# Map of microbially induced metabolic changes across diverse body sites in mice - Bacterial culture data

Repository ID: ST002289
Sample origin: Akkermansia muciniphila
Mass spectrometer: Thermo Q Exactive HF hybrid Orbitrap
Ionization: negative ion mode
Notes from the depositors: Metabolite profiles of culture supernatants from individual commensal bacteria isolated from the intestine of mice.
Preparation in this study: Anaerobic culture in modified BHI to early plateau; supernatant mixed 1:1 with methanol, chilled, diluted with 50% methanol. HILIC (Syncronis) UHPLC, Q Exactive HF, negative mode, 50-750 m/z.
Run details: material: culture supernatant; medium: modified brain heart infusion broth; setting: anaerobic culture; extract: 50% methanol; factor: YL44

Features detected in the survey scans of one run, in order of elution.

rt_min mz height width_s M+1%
0.09 100.926 1.6e4 6 -
0.16 83.025 5.2e4 8 -
0.16 100.952 2.0e4 21 -
0.17 100.926 1.6e4 8 -
0.19 100.914 1.8e4 10 -
0.19 115.897 1.6e4 4 -
0.22 115.897 1.7e4 6 -
0.25 115.896 7.7e3 2 -
0.29 100.914 1.9e4 6 -
0.31 100.926 1.7e4 13 -
0.33 83.025 5.5e4 8 -
0.36 115.897 1.7e4 6 -
0.40 146.927 2.0e4 8 -
0.40 100.914 1.9e4 8 -
0.41 100.926 1.4e4 3 11
0.45 115.897 1.9e4 6 -
0.46 233.153 7.5e3 3 -
0.48 100.953 1.6e4 3 -
0.48 100.925 1.0e4 4 -
0.49 239.058 3.8e4 2 -
0.49 100.926 1.5e4 3 -
0.50 155.939 9.6e3 14 -
0.51 239.128 2.6e4 3 -
0.51 355.156 9.7e3 2 -
0.53 297.732 4.4e4 28 -
0.53 295.734 3.2e4 30 14
0.53 299.729 2.1e4 30 -
0.55 169.833 3.9e4 3 -
0.55 167.836 3.6e4 3 -
0.55 132.867 3.1e4 5 -
0.55 163.897 2.6e4 4 -
0.55 134.864 2.1e4 9 -
0.55 180.066 2.0e4 2 -
0.55 169.834 1.9e4 4 -
0.55 171.831 1.6e4 5 -
0.55 299.025 1.6e4 3 -
0.55 137.024 1.4e4 3 -
0.55 119.907 1.3e4 5 -
0.55 255.821 1.1e4 3 -
0.55 114.997 8.3e3 2 -
0.55 165.894 6.3e3 10 -
0.57 100.914 2.6e4 4 -
0.57 129.936 2.2e4 8 -
0.57 106.041 2.2e4 4 -
0.57 164.071 1.7e4 5 -
0.57 502.777 1.7e4 4 -
0.57 212.936 1.6e4 5 -
0.57 185.948 1.3e4 3 -
0.57 202.907 1.3e4 11 -
0.57 213.014 9.6e3 4 -
0.58 90.933 6.7e4 3 -
0.58 131.071 6.5e4 3 -
0.58 138.019 6.3e4 3 3
0.58 148.918 5.6e4 3 -
0.58 235.925 5.4e4 4 -
0.58 194.923 5.3e4 3 -
0.58 102.948 5.2e4 4 -
0.58 500.782 4.6e4 3 -
0.58 330.103 4.6e4 4 -
0.58 201.956 4.4e4 4 -
0.58 188.948 4.1e4 4 -
0.58 97.931 3.8e4 4 -
0.58 101.941 3.7e4 5 -
0.58 145.930 3.5e4 4 -
0.58 84.009 3.4e4 5 -
0.58 117.019 3.2e4 5 -
0.58 189.920 3.2e4 5 -
0.58 84.990 3.2e4 4 -
0.58 139.944 2.7e4 5 -
0.58 243.967 2.7e4 4 -
0.58 184.934 2.4e4 4 -
0.58 260.915 2.3e4 2 -
0.58 188.932 2.2e4 4 -
0.58 87.008 2.2e4 6 -
0.58 543.779 2.2e4 3 -
0.58 92.929 2.1e4 2 -
0.58 258.914 2.1e4 4 -
0.58 498.782 2.0e4 4 -
0.58 83.930 1.8e4 5 -
0.58 299.918 1.6e4 4 -
0.58 144.942 1.3e4 5 -
0.58 338.857 1.3e4 2 -
0.58 336.857 1.3e4 5 -
0.58 136.909 1.2e4 6 -
0.58 142.050 1.1e4 5 -
0.58 159.065 1.1e4 3 -
0.58 270.941 1.0e4 4 -
0.58 181.939 9.8e3 4 -
0.58 102.019 9.6e3 5 -
0.58 196.921 9.3e3 2 -
0.58 115.040 9.3e3 5 -
0.58 117.055 9.0e3 4 -
0.58 191.928 8.8e3 4 -
0.58 172.946 8.8e3 5 -
0.58 262.910 8.8e3 2 -
0.58 104.928 7.9e3 2 -
0.58 157.967 7.8e3 4 -
0.58 248.959 7.7e3 5 -
0.58 348.857 7.5e3 4 -
0.58 256.936 7.5e3 4 -
0.58 110.933 7.4e3 11 -
0.58 188.941 7.1e3 8 -
0.58 182.899 7.1e3 3 -
0.58 255.134 6.8e3 6 -
0.58 192.066 6.6e3 5 -
0.58 148.043 6.5e3 3 -
0.58 173.081 6.4e3 5 -
0.58 144.959 6.4e3 5 -
0.58 229.951 6.4e3 5 -
0.59 133.014 4.1e4 4 -
0.59 102.956 3.9e4 5 -
0.59 137.035 2.8e4 13 -
0.59 158.081 2.5e4 7 -
0.59 111.019 2.4e4 5 -
0.59 180.899 2.2e4 5 -
0.59 116.035 2.0e4 5 -
0.59 136.051 1.9e4 10 -
0.59 101.924 1.7e4 5 -
0.59 215.867 1.4e4 6 -
0.59 129.055 1.4e4 11 -
0.59 144.066 1.3e4 5 -
0.59 180.972 1.3e4 4 -
0.59 136.894 1.2e4 3 -
0.59 104.953 1.1e4 4 -
0.59 254.878 9.8e3 9 -
0.59 109.040 9.8e3 11 -
0.59 179.891 9.0e3 7 -
0.59 138.889 8.5e3 5 -
0.59 225.896 8.3e3 5 -
0.59 161.045 7.5e3 5 -
0.59 344.119 6.9e3 5 -
0.59 182.896 6.6e3 3 -
0.59 245.946 6.5e3 3 -
0.59 256.875 6.5e3 5 -
0.60 205.839 5.9e4 9 -
0.60 207.836 5.6e4 9 -
0.60 244.849 4.6e4 5 -
0.60 246.846 4.3e4 10 -
0.60 209.833 1.6e4 10 -
0.60 125.873 1.5e4 10 -
0.60 248.843 1.2e4 10 -
0.60 217.864 9.9e3 5 -
0.60 92.928 9.8e3 5 -
0.60 127.870 9.0e3 10 -
0.60 94.925 7.5e3 3 -
0.63 301.726 8.0e3 7 -
0.64 295.735 6.2e4 5 -
0.64 291.784 2.5e4 4 10
0.64 131.944 2.0e4 8 -
0.64 269.836 1.1e4 6 -
0.64 298.855 1.1e4 4 -
0.64 156.012 1.1e4 5 -
0.64 271.833 1.0e4 7 -
0.64 128.949 7.5e3 7 -
0.65 230.868 1.8e4 8 -
0.65 169.833 1.0e4 7 -
0.67 150.055 4.9e4 4 -
0.67 121.029 4.3e4 3 -
0.67 138.019 3.2e4 3 -
0.67 166.050 2.2e4 4 -
0.67 310.840 2.1e4 7 -
0.67 141.019 1.9e4 3 -
0.67 431.182 1.2e4 2 -
0.67 123.008 1.0e4 3 -
0.67 159.011 7.8e3 2 -
0.68 192.928 4.7e4 3 -
0.68 146.923 4.1e4 3 -
0.68 243.159 3.0e4 3 -
0.68 200.092 2.7e4 5 -
0.68 195.113 2.2e4 4 -
0.68 90.933 1.9e4 2 -
0.68 132.900 1.8e4 8 -
0.68 194.923 1.7e4 3 -
0.68 148.918 1.7e4 2 -
0.68 351.845 1.1e4 4 -
0.68 181.939 1.1e4 2 -
0.68 185.949 8.5e3 4 -
0.68 159.065 6.3e3 3 -
0.69 157.011 6.2e4 3 -
0.69 110.035 5.5e4 4 -
0.69 140.035 5.2e4 2 -
0.69 135.894 5.1e4 13 -
0.69 139.944 4.0e4 3 -
0.69 102.956 3.2e4 3 -
0.69 184.934 2.9e4 2 -
0.69 100.952 2.8e4 4 11
0.69 84.990 2.7e4 3 -
0.69 133.014 2.4e4 3 -
0.69 152.035 2.3e4 3 -
0.69 115.943 1.9e4 5 -
0.69 191.019 1.8e4 4 -
0.69 137.891 1.4e4 7 -
0.69 88.988 1.4e4 3 -
0.69 180.972 1.4e4 3 -
0.69 73.970 1.3e4 3 -
0.69 113.988 1.1e4 3 -
0.69 75.008 1.0e4 4 -
0.69 251.920 9.8e3 4 -
0.69 104.953 9.5e3 3 -
0.69 256.936 9.3e3 3 -
